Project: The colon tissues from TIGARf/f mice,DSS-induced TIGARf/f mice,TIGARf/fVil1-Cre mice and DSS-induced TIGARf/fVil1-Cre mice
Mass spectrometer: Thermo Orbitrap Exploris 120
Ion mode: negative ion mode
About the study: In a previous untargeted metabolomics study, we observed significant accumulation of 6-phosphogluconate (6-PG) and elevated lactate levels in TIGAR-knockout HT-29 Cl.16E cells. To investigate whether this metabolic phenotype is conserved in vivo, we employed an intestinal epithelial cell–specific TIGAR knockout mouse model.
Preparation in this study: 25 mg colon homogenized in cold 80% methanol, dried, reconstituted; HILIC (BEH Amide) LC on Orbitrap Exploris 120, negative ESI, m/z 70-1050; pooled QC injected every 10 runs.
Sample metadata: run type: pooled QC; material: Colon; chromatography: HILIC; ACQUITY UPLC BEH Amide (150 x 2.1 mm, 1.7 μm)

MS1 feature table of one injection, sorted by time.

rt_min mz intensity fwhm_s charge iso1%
0.83 151.0401 1.9e5 2 - -
0.83 465.3402 1.9e5 2 - -
0.83 462.2047 1.8e5 1 - -
0.84 534.2625 2.9e5 3 1 31
0.84 377.9921 3.4e5 2 - -
0.84 269.0454 2.6e5 2 - -
0.84 295.8387 2.5e5 2 - -
0.84 230.0129 2.0e5 1 - -
0.84 297.8367 1.5e5 2 - -
0.84 197.0204 6.3e5 2 - -
0.84 377.0695 5.5e5 2 1 19
0.84 355.1909 5.3e5 2 1 24
0.84 245.0125 4.9e5 2 - -
0.84 503.2293 1.6e5 1 - -
0.85 661.4392 9.3e5 2 1 47
0.85 365.2359 2.0e5 1 - -
0.85 438.1015 1.7e5 1 - -
0.85 232.9874 1.6e5 2 - -
0.85 307.1948 2.3e5 2 - -
0.86 365.0333 2.4e5 2 - -
0.86 335.0231 2.2e5 3 - -
0.86 366.0282 7.0e5 2 1 17
0.86 378.1561 6.5e5 1 1 15
0.86 355.1578 5.4e5 2 1 22
0.86 419.2084 2.7e5 1 - -
0.86 457.1846 2.1e5 1 - -
0.86 367.2307 1.4e5 4 - -
0.87 279.1636 8.9e5 2 - -
0.87 257.9690 5.9e5 1 - -
0.87 79.9574 5.1e5 1 - -
0.87 323.1898 4.8e5 1 - -
0.87 119.0170 4.7e5 21 - -
0.87 485.0684 2.0e5 1 - -
0.87 137.9668 1.9e5 1 - -
0.87 571.2589 3.3e5 1 - -
0.87 173.9906 3.1e5 2 - -
0.87 394.1514 2.3e5 1 - -
0.87 643.2372 1.6e5 2 - -
0.88 558.2601 9.1e5 2 1 26
0.88 391.1767 6.4e5 1 - -
